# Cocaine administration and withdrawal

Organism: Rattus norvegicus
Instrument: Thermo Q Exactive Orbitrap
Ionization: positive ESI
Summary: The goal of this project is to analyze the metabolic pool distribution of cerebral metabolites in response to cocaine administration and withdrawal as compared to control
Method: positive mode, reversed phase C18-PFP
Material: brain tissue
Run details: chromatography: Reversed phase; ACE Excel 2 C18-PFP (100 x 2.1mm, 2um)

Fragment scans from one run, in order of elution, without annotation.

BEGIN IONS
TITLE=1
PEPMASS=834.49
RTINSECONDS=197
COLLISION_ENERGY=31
529.84 5
551.12 3
564.43 3
573.42 9
625.18 2
657.35 4
713.74 3
714.49 2
741.13 3
742.38 2
743.11 3
749.39 11
750.29 4
767.99 10
774.39 3
775.19 3
786.46 5
802.71 7
803.36 100
804.89 4
805.59 2
806.64 3
808.91 3
811.93 14
813.04 3
817.44 2
END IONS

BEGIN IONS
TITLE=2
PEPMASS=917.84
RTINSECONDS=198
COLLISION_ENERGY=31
530.12 2
550.84 2
573.28 3
625.28 4
713.94 5
740.35 2
749.35 10
750.17 5
853.06 19
861.13 7
873.38 8
891.73 4
892.34 100
894.43 3
895.78 2
901.98 11
END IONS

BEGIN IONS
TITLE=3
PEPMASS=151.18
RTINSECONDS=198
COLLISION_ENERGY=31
107.10 4
122.27 3
123.10 100
124.09 35
END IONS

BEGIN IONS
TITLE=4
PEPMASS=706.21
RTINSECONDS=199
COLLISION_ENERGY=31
373.60 3
387.75 3
437.30 3
494.14 3
500.02 3
521.23 5
529.59 3
556.15 3
556.98 4
557.74 4
564.31 3
573.36 7
574.31 4
600.25 2
607.43 2
608.32 3
625.27 5
644.83 3
645.52 3
648.87 3
657.16 3
658.00 5
669.64 12
670.46 3
671.47 3
676.65 4
677.37 2
680.28 2
681.17 2
683.00 100
684.20 5
684.93 3
686.78 2
688.13 3
689.32 9
692.39 2
END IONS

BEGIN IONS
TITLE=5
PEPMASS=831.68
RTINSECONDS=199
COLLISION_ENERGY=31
529.89 2
550.77 2
564.55 2
573.36 7
625.40 2
645.33 2
657.56 2
713.74 3
732.47 3
740.58 3
749.60 11
764.79 11
783.41 3
800.29 100
802.11 3
803.07 2
806.03 3
807.81 2
808.93 7
810.58 3
813.25 3
818.63 3
END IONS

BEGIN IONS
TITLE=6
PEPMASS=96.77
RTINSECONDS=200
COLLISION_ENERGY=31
55.25 52
67.96 6
69.13 100
79.08 97
END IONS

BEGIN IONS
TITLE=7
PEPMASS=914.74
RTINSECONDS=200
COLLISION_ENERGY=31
529.94 3
573.51 5
625.35 3
657.14 3
657.83 3
714.04 4
732.51 2
740.67 2
749.58 14
750.51 5
849.90 13
856.33 2
857.54 6
873.40 5
888.49 9
889.12 100
890.90 4
891.61 3
892.39 2
898.70 15
END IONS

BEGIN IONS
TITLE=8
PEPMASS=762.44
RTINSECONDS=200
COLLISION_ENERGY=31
423.18 3
499.87 4
521.11 3
529.86 6
542.47 3
549.36 2
550.53 4
564.65 4
573.45 15
600.33 3
625.34 3
646.25 2
657.64 2
700.48 2
711.22 2
713.58 3
724.36 5
725.91 10
727.17 13
727.80 43
729.34 4
730.87 4
732.92 5
735.35 10
736.05 4
736.84 2
738.95 3
740.47 5
741.69 3
744.19 3
745.55 3
746.45 9
748.18 100
749.81 7
751.81 3
END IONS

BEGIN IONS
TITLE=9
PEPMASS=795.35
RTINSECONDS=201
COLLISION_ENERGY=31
427.53 3
572.18 4
595.91 24
596.84 3
607.64 3
613.83 4
619.52 36
620.33 9
652.49 54
653.44 21
706.22 6
719.30 9
721.52 2
723.72 2
756.66 4
758.52 100
759.46 10
760.71 2
761.65 2
763.09 3
768.41 13
771.88 2
775.39 6
END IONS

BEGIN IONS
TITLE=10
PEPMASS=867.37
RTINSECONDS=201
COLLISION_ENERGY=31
572.16 3
595.86 18
596.74 3
619.63 35
652.67 37
653.77 4
797.40 4
801.06 3
801.82 3
809.08 2
840.38 3
842.06 6
842.75 100
848.63 2
853.61 13
END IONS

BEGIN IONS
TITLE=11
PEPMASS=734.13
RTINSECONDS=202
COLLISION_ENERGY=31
572.19 9
589.77 5
596.03 25
599.59 34
619.54 69
620.86 3
641.86 3
643.38 3
646.42 4
652.22 45
652.89 78
654.22 5
655.13 3
658.11 3
662.58 3
664.25 4
665.03 5
673.84 6
683.20 3
688.12 10
689.66 51
690.75 6
693.69 2
698.40 3
700.49 4
701.28 4
702.58 4
706.26 4
707.65 3
718.64 6
719.34 100
720.67 5
721.58 51
722.58 3
724.02 8
724.99 2
END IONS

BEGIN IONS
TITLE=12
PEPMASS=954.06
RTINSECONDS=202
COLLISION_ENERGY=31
572.15 12
572.80 5
583.74 3
595.78 20
596.45 6
619.57 38
620.62 3
652.44 22
653.29 8
719.50 3
775.25 3
780.62 3
800.90 6
801.75 7
811.61 3
857.69 9
861.32 3
893.34 26
894.16 3
896.79 6
898.64 19
899.50 7
901.87 13
902.96 3
911.00 5
914.68 5
918.78 5
919.54 4
920.29 3
928.77 100
929.70 23
930.84 5
931.66 4
932.94 6
935.90 5
943.53 6
END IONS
